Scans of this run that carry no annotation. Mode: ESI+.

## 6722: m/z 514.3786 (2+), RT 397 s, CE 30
115.1123:15 133.0863:100 147.1026:35 159.1384:30 177.1128:24 190.0149:16 191.1279:20 205.2357:15 886.5690:16 940.5718:18

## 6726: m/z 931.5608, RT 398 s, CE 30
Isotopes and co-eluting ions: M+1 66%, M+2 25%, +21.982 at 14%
517.2249:12 565.2462:100 566.2527:91 567.2568:16 575.2305:24 593.2413:38 603.2261:19 621.2360:28 635.2520:35 653.2624:26

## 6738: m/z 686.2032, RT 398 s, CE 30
73.0471:81 91.0576:46 149.0456:41 187.1124:48 225.0428:40 285.0106:37 355.0713:36 359.0294:100 360.0311:79 361.0276:79

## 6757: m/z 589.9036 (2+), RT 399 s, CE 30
133.0871:59 145.1232:60 159.1395:53 755.4780:43 799.5014:51 857.5433:49 901.5854:100 945.6046:47 959.6121:60 1003.6484:64

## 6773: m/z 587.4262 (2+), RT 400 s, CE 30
133.0862:100 145.1228:39 147.1020:27 147.1157:14 159.1388:42 177.1136:26 191.1292:21 203.1644:15 264.2696:17 474.2488:30

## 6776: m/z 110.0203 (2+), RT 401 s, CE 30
77.9990:49 86.5059:5 87.0043:100 87.5055:6 89.5070:57 98.5123:66 110.0204:51 113.9640:31 131.9747:13 154.9907:8

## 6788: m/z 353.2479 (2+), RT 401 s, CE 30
81.0704:22 83.0857:20 85.1015:30 95.0857:40 103.0760:23 311.1696:52 329.1792:100 330.1821:20 347.1900:26 385.2055:43

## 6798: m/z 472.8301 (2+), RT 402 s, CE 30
101.0967:29 159.1390:44 609.3813:35 653.4142:34 667.4260:59 711.4526:71 755.4767:32 769.4946:39 770.4980:27 813.5190:100

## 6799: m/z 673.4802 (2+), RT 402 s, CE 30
155.0114:13 261.2222:23 262.2244:14 263.2357:14 291.2346:15 313.2765:31 337.2746:16 574.4901:23 575.5043:100 576.5111:15

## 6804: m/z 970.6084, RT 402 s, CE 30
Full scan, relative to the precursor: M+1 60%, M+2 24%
605.3041:6 632.2888:48 633.2947:100 634.2992:54 635.3007:7 692.3100:20 693.3132:22 884.6013:7 911.5948:9 912.5977:18

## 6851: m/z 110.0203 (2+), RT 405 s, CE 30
77.9989:55 87.0042:100 87.5056:5 89.5069:51 98.5123:62 99.0137:5 110.0203:39 113.9640:31 131.9746:12 154.9907:6

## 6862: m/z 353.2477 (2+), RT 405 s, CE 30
81.0701:19 83.0858:17 85.1016:19 95.0858:30 103.0757:24 109.1018:17 311.1673:40 329.1789:100 347.1893:20 385.2057:39

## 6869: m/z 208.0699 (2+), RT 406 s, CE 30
57.0700:100 113.9638:21 140.4988:18 148.0874:14 165.1141:56 166.0977:21 194.9750:16 217.9903:26 251.0374:71 274.0535:68

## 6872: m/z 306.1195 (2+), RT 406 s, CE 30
105.0339:39 149.0239:58 193.9939:32 251.0374:100 274.0530:36 324.9787:35 335.0954:35 351.0891:35 381.0440:44 411.1258:24

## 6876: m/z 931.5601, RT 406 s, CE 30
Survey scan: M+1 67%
517.2251:16 565.2461:100 566.2527:90 567.2571:16 575.2307:33 593.2408:43 603.2257:27 621.2356:32 635.2519:46 653.2620:28

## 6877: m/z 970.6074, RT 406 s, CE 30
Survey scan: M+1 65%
605.3046:7 632.2888:67 633.2954:100 634.2990:20 664.3140:4 692.3098:35 693.3132:10 883.5995:7 911.5948:21 912.5984:9

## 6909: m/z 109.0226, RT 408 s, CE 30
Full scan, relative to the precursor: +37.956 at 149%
42.0340:26 68.9935:3 77.0013:5 77.9990:53 86.0067:10 87.0043:100 89.0086:3 96.0095:3 98.0140:4 109.0226:3

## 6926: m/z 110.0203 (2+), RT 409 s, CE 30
77.9990:58 86.5059:5 87.0043:100 87.5056:6 89.5070:49 98.5124:57 110.0204:34 113.9640:34 131.9747:12 154.9909:6

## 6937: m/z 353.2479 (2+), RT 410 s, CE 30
81.0702:25 83.0861:18 85.1014:26 95.0857:34 103.0760:20 311.1687:49 329.1783:100 330.1831:18 347.1875:22 385.2045:48

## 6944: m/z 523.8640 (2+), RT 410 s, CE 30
121.0655:43 133.0861:100 159.1387:27 177.1126:28 667.4275:22 711.4491:33 769.4923:51 813.5241:37 871.5587:35 915.5848:32

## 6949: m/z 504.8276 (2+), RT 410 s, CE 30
133.0864:23 451.2326:16 504.8317:17 613.3360:27 657.3671:26 815.5137:28 859.5465:16 865.4782:100 866.4770:45 991.6199:19

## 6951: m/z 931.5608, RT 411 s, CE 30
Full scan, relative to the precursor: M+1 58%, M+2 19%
517.2250:17 565.2462:100 566.2527:90 567.2567:16 575.2305:36 593.2410:44 603.2258:27 621.2357:36 635.2518:51 653.2626:29

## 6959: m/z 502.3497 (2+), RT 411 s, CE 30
121.0650:75 133.0861:100 149.0454:29 165.0916:31 177.1134:21 247.2069:22 291.2312:19 299.0637:55 344.9780:22 502.3506:28

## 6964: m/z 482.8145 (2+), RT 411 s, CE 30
133.0866:34 451.2298:15 569.3179:14 613.3434:14 771.4901:17 815.5234:17 821.4539:100 822.4542:38 947.5884:29 948.5977:16

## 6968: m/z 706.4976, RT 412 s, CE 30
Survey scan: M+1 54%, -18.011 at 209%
89.0598:6 164.0939:3 184.0739:9 439.2045:16 495.2674:100 496.2706:16 551.3300:56 552.3333:10 607.3929:14 608.3975:4

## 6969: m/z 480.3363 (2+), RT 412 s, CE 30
103.0399:13 109.1013:22 121.0649:69 133.0864:100 161.0988:13 165.0919:43 177.1135:13 209.1187:14 247.2073:23 291.2328:15

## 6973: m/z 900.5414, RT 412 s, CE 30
499.2141:6 517.2249:9 529.2250:14 545.2192:100 555.2037:7 563.2302:7 573.2144:39 605.2404:79 623.2512:13 873.5544:5

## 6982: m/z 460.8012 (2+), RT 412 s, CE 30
133.0864:8 525.2921:11 569.3159:11 613.3426:9 727.4612:16 771.4891:9 777.4259:100 778.4243:34 903.5656:37 904.5692:12

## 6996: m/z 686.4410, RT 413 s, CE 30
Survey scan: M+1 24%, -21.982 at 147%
73.0471:4 91.0577:1 149.0456:1 221.0846:1 225.0425:1 239.0956:1 359.0302:3 360.0310:2 361.0275:4 686.4413:100

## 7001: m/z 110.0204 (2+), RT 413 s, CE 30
77.9990:58 87.0043:100 87.5056:6 89.5070:54 98.5123:60 99.0136:5 110.0204:37 113.9640:34 131.9747:13 154.9907:7

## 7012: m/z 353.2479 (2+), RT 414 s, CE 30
81.0702:23 83.0857:16 85.1013:22 95.0857:31 109.1017:13 311.1681:49 329.1785:100 330.1815:19 347.1893:19 385.2047:42

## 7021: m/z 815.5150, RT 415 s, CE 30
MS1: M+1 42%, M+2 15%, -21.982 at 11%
86.0967:3 89.0601:1 125.0002:1 184.0738:45 185.0772:4 186.0786:1 537.2509:2 729.4004:1 815.5143:100

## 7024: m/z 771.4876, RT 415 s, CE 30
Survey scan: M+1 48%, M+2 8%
89.0597:1 184.0735:2 195.0034:3 685.3792:1 771.4880:100

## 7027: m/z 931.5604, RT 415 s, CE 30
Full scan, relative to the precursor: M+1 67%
517.2255:16 565.2462:100 566.2529:90 567.2575:16 575.2307:36 593.2412:43 603.2257:27 621.2360:33 635.2520:49 653.2624:29

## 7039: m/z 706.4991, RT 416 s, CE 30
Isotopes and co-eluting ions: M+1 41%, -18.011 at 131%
89.0600:10 133.0865:4 184.0738:5 439.2054:16 495.2673:100 496.2704:19 551.3303:58 552.3325:12 607.3908:13 608.3966:3

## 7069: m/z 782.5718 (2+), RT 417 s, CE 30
184.0740:100 185.0768:3 621.4227:1 679.4614:2 737.5020:2 738.5087:1 795.5486:2 853.5925:2 911.6299:1 969.6700:1

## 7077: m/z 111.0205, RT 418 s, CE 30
42.0340:28 68.9935:3 77.9989:48 87.0042:100 88.0044:13 89.0020:3 90.0084:6 96.0097:3 99.0135:8 111.0204:7

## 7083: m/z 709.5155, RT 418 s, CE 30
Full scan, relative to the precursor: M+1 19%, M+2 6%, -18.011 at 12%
439.2045:18 440.2082:8 495.2672:100 496.2706:57 497.2732:7 551.3301:54 552.3334:41 553.3356:6 607.3923:13 608.3962:14

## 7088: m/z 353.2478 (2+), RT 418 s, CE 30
81.0701:19 85.1013:20 95.0860:26 103.0760:16 109.1016:15 311.1676:49 329.1782:100 330.1819:17 347.1877:17 385.2055:39

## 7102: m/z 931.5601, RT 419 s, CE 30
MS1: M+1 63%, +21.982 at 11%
517.2246:17 565.2462:100 566.2527:93 567.2571:16 575.2307:40 593.2410:45 603.2256:31 621.2357:35 635.2518:52 653.2621:30

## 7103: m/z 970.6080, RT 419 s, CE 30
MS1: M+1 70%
605.3052:7 632.2889:67 633.2955:100 634.2994:21 664.3136:4 692.3099:35 693.3130:10 883.6005:7 911.5952:20 912.5974:9

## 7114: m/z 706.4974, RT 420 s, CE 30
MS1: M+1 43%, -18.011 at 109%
89.0599:6 184.0742:3 439.2050:17 440.2088:2 495.2673:100 496.2706:19 551.3301:55 552.3339:11 607.3932:14 608.3984:4

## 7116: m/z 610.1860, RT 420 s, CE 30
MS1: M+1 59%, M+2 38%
73.0470:40 91.0576:35 114.0736:24 221.0850:28 239.0958:40 285.0105:75 299.0627:45 355.0710:100 356.0714:21 418.9968:23

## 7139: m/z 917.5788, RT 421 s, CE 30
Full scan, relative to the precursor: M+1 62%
503.2457:30 551.2628:28 552.2746:34 565.2465:65 578.2496:31 579.2610:100 580.2668:35 607.2568:54 610.2747:29 639.2809:61

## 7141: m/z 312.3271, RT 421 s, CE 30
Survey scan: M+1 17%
57.0700:1 312.3269:100

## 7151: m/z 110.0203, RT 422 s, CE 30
42.0340:28 68.9941:3 77.9989:54 86.0066:4 87.0042:100 88.0044:4 90.0086:3 96.0096:3 99.0136:4 110.0203:28

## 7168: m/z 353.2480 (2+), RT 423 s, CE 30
81.0701:21 83.0859:18 85.1014:25 95.0858:31 103.0759:18 150.0780:19 311.1680:53 329.1786:100 347.1899:21 385.2051:39

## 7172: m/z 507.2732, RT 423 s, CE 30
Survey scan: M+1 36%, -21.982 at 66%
89.0595:1 359.1837:2 507.2675:100

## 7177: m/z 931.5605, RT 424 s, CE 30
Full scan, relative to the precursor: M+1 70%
561.2145:15 565.2463:100 566.2529:93 575.2305:43 593.2413:42 603.2258:33 621.2358:35 635.2520:55 636.2559:16 653.2621:32

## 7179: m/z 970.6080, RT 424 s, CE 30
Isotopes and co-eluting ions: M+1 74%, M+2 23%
605.3049:7 632.2889:67 633.2956:100 634.2992:22 664.3152:4 692.3099:35 693.3134:10 883.5994:7 911.5950:20 912.5980:10

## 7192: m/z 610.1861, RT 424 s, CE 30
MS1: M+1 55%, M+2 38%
73.0471:50 91.0576:30 149.0453:20 221.0853:30 239.0958:41 285.0107:72 299.0627:49 355.0710:100 356.0721:21 418.9969:22

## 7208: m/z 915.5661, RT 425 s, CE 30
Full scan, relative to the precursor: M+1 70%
503.2461:27 550.2545:27 552.2743:34 565.2462:60 578.2492:28 579.2609:100 580.2668:35 607.2570:54 610.2755:26 639.2817:61

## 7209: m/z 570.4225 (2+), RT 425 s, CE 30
121.1016:52 123.1172:33 133.0867:56 135.1174:44 261.2223:57 499.2147:63 529.2249:52 573.2147:100 573.4904:100 574.2195:40

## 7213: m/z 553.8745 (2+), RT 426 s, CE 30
133.0866:100 270.2801:92 283.2643:54 298.3114:64 311.2954:77 701.3956:64 745.4240:64 833.4760:58 869.5853:52 913.6056:51

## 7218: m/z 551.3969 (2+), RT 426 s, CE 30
123.1173:10 133.0865:22 205.1597:7 239.2377:10 327.0792:7 383.1422:35 439.2048:86 440.2085:19 495.2673:100 496.2708:25

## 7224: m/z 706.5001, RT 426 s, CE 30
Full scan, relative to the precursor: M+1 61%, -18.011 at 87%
89.0598:4 184.0741:3 439.2048:16 440.2046:3 495.2672:100 496.2703:18 551.3303:57 552.3335:11 607.3923:13 608.3940:4

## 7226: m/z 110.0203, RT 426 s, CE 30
42.0340:28 68.9935:3 77.9990:55 86.0066:4 87.0042:100 88.0044:5 90.0084:3 96.0095:3 99.0137:4 110.0203:29

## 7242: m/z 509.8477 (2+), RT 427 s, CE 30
133.0861:89 177.1132:51 613.3383:60 657.3694:78 701.3940:100 745.4218:74 781.5305:74 789.4460:54 825.5591:76 869.5810:52

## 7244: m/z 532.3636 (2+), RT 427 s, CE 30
133.0865:70 532.3622:100 657.3715:48 701.3950:75 745.4227:56 781.5262:46 789.4466:50 825.5592:55 869.5848:42 913.6007:40

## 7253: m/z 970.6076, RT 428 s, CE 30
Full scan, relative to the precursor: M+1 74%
605.3057:7 632.2887:67 633.2953:100 634.2990:21 664.3121:4 692.3099:35 693.3130:10 883.6013:7 911.5948:21 912.5976:9

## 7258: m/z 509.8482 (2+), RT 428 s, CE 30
133.0863:90 177.1124:54 613.3436:73 657.3683:89 701.3957:100 745.4226:91 781.5309:58 789.4430:60 825.5531:74 869.5850:57

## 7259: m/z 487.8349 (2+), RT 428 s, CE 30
133.0864:74 177.1129:35 569.3132:56 613.3428:75 657.3684:91 701.3945:100 737.5027:48 745.4230:43 781.5295:65 825.5531:46

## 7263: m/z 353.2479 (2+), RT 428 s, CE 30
81.0702:24 83.0859:18 85.1012:24 95.0858:38 103.0758:21 311.1684:47 329.1784:100 330.1823:21 347.1895:28 385.2046:43

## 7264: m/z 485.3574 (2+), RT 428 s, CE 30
102.0676:6 105.0704:3 117.0919:4 133.0868:38 133.1018:100 134.1050:6 147.0813:3 155.1000:2 177.1134:10 485.3593:10

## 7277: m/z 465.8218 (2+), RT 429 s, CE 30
133.0864:84 525.2856:52 569.3165:77 613.3425:100 657.3652:94 693.4744:47 701.3913:49 737.5032:62 781.5284:55 913.6170:42

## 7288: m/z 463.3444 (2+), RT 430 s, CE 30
97.1018:6 102.0680:15 109.1014:6 117.0914:9 124.0816:11 133.0864:100 134.0904:8 171.1388:26 177.1124:21 244.2646:9

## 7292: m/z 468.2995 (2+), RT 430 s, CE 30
101.5144:2 109.1016:2 133.0863:13 177.1109:2 283.1783:3 468.3000:100 913.3806:3 913.6100:64 914.6148:30 915.6210:7

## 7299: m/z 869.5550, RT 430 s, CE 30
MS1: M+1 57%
459.2210:3 519.2386:2 531.2419:4 533.2562:52 534.2593:12 559.2369:2 591.2624:8 592.2697:45 593.2770:100 594.2803:22

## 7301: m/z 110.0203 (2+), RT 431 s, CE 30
77.9989:53 87.0042:100 87.5054:6 89.5070:53 98.5123:61 99.5124:5 110.0203:40 113.9640:32 131.9747:13 154.9907:7

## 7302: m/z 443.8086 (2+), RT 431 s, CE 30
133.0863:62 177.1120:42 525.2892:67 569.3150:100 613.3430:96 657.3710:60 693.4792:52 701.3938:55 737.5045:54 869.5854:78

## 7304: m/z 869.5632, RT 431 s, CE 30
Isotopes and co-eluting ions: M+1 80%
459.2209:2 520.2457:2 531.2394:4 533.2561:57 534.2594:13 559.2386:2 591.2629:9 592.2695:47 593.2767:100 594.2805:22

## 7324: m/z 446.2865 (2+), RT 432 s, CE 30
96.6227:6 165.0544:3 165.0906:4 342.0209:3 360.0314:6 446.2860:98 869.5838:100 870.3827:4 870.5873:54 871.5905:12

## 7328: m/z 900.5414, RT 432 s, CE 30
499.2142:6 517.2249:9 529.2246:14 545.2189:100 555.2037:7 563.2301:7 573.2140:39 605.2399:80 623.2508:13 873.5541:5

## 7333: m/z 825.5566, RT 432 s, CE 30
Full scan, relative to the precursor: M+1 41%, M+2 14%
89.0601:1 184.0740:4 825.5563:100

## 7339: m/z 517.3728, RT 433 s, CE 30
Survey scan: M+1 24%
89.0600:1 517.3719:100

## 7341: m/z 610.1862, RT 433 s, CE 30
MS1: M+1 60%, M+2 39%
73.0470:47 91.0576:31 114.0736:20 149.0452:20 221.0852:29 239.0958:44 285.0106:73 299.0626:46 355.0711:100 418.9961:20

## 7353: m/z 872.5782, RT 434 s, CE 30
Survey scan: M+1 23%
533.2560:46 534.2593:30 535.2579:7 592.2693:34 593.2759:100 594.2798:61 595.2798:12 823.5192:3 855.5460:5 872.5705:10

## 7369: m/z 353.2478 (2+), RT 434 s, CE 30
81.0702:17 83.0860:19 85.1014:24 95.0858:41 103.0757:27 109.1018:19 311.1674:43 329.1786:100 347.1900:22 385.2047:42

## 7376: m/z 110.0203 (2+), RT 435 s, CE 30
77.9990:53 87.0043:100 87.5057:6 89.5070:56 98.5123:66 99.0136:6 110.0204:48 113.9640:33 131.9746:13 154.9907:8

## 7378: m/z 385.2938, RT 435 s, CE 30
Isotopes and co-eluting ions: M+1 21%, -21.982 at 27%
81.0703:1 83.0858:1 95.0858:1 184.0742:3 217.1053:1 264.2691:2 309.1560:1 311.1685:1 329.1797:1 385.2938:100

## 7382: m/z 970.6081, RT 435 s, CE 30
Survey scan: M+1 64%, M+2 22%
605.3047:7 632.2889:64 633.2955:100 634.2992:19 664.3120:3 692.3099:33 693.3132:10 883.6011:6 911.5953:20 912.5991:9

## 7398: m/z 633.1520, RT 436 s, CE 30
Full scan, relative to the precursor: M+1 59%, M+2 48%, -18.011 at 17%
73.0470:2 81.0701:2 89.0600:4 95.0857:4 109.1019:3 133.0856:3 359.0723:2 633.1526:100

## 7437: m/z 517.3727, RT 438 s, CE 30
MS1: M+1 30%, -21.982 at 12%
89.0600:1 517.3720:100

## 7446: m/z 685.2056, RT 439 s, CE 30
73.0470:75 149.0452:31 221.0847:28 225.0439:32 282.2799:32 285.0108:30 341.0183:36 355.0706:30 359.0294:100 360.0303:47

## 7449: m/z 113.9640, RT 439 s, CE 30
42.0340:48 44.0496:100 55.0543:42 72.0810:87 72.9373:68 90.0008:95 91.0006:49 96.0807:44 99.0064:35 113.9638:52

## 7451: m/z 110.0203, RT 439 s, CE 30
42.0340:27 68.9935:3 77.9989:49 86.0066:4 87.0042:100 88.0044:5 90.0086:3 96.0095:3 99.0135:4 110.0203:40

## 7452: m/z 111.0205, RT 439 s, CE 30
42.0340:28 68.9935:3 77.9990:50 87.0043:100 88.0044:18 89.0022:3 90.0085:6 97.0098:3 99.0137:8 111.0205:8

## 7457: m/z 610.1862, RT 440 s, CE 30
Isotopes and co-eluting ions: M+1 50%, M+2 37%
73.0470:47 91.0576:36 114.0736:19 221.0852:30 239.0958:42 285.0106:79 299.0629:47 355.0711:100 356.0719:22 418.9965:20

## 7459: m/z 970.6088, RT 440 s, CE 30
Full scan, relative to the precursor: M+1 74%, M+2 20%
605.3062:6 632.2889:68 633.2955:100 634.2993:22 664.3156:4 692.3099:35 693.3135:10 883.5992:7 911.5952:20 912.5976:9

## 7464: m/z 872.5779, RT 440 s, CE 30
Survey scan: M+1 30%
533.2562:46 534.2594:29 535.2573:7 592.2697:36 593.2761:100 594.2801:62 595.2803:14 823.5149:3 855.5450:6 872.5709:9

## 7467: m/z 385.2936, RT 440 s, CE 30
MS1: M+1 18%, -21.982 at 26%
184.0741:1 264.2698:1 329.1760:1 385.2938:100

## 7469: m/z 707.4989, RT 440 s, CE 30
439.2049:16 440.2084:2 495.2671:100 496.2705:14 551.3300:64 552.3338:10 607.3928:17 608.3959:3 663.4579:2 707.4940:7

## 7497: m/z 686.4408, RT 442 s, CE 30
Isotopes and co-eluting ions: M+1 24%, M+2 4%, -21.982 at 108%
73.0469:3 149.0458:1 221.0850:1 225.0421:1 341.0195:1 357.0708:1 359.0289:2 360.0295:2 361.0272:3 686.4408:100

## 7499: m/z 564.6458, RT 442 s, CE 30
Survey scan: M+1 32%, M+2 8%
89.0598:1 281.2965:1 282.2804:2 310.3116:3 327.3372:1 518.2277:1 564.6456:100

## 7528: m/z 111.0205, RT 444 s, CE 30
42.0340:31 68.9935:3 77.9990:49 87.0043:100 88.0044:16 89.0021:4 90.0084:6 96.0095:3 99.0136:7 111.0205:9

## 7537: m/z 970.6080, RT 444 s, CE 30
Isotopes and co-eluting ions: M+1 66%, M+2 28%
605.3055:7 632.2886:65 633.2953:100 634.2985:21 664.3145:4 692.3095:34 693.3122:9 883.5991:6 911.5948:21 912.5994:9

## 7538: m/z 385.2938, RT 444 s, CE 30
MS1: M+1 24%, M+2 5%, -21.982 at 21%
57.0702:1 81.0706:1 184.0736:2 219.1754:1 264.2709:2 285.0385:1 329.2174:1 340.3273:1 385.2941:100

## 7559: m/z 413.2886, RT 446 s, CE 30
57.0701:2 71.0859:1 107.0860:1 112.9832:1 125.0768:1 184.0747:1 231.0838:3 316.1035:1 355.2816:3 413.2863:100

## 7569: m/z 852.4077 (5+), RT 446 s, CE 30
612.4143:70 641.4391:69 670.4554:87 679.4618:72 699.4783:61 737.5034:77 795.5463:94 911.6329:100 969.6750:88 1027.7140:74

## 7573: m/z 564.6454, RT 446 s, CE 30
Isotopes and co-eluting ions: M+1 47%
89.0600:1 282.2816:2 310.3116:2 518.2291:1 564.6456:100

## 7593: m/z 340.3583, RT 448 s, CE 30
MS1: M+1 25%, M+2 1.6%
57.0700:5 69.0699:1 71.0858:4 74.0600:2 83.0855:1 85.1012:2 88.0759:6 102.0914:4 116.1067:1 340.3560:100

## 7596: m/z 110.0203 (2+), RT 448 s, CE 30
77.9990:47 87.0042:100 88.0044:6 89.5069:62 98.5123:72 99.5124:7 110.0203:59 113.9640:31 131.9746:13 154.9907:10

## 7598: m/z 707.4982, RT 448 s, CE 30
439.2044:15 440.2082:2 495.2672:100 496.2702:14 551.3301:62 552.3339:10 607.3932:16 608.3965:2 663.4537:2 707.4980:38

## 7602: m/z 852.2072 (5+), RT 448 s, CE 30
612.4133:64 641.4365:58 670.4594:65 679.4621:59 699.4786:79 737.5092:78 795.5464:100 911.6290:85 969.6755:95 1027.7189:57

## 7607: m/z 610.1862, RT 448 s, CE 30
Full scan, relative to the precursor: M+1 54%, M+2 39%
73.0470:54 91.0576:33 149.0453:22 221.0850:28 239.0958:43 285.0106:81 299.0627:49 355.0712:100 356.0722:21 418.9970:21

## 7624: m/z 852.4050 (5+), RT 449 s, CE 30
612.4139:61 641.4371:65 670.4590:65 679.4626:66 737.5046:83 795.5457:91 911.6300:100 912.6251:56 969.6712:91 1027.7151:70

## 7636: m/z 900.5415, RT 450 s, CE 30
499.2137:6 517.2245:9 529.2242:15 545.2175:100 555.2031:7 562.2218:4 563.2296:7 573.2125:38 605.2377:77 623.2498:12

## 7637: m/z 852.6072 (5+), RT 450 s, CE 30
612.4127:85 641.4374:67 670.4568:73 728.4986:72 737.5035:80 795.5448:100 911.6332:99 969.6740:87 1027.7140:74 1085.7567:65

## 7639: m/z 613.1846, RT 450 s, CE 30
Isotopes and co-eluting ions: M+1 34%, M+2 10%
73.9203:78 109.0499:100 126.2174:88

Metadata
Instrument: Thermo Orbitrap Exploris 120
Method: positive ion mode
Treatment: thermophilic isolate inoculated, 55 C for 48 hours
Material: sterilized milk culture
Group: thermophile
Strain: isolate FR1
Sample: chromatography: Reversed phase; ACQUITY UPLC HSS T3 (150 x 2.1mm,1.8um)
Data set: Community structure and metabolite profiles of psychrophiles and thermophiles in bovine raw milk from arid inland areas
